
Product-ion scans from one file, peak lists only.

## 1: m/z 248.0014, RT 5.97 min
top, 50-100%:
165.024	248.001
high, 20-50%:
150.000	166.032	212.026
mid, 5-20%:
95.024	117.952	122.036	139.027	151.008	168.024
low, 0-5%:
195.022	208.018
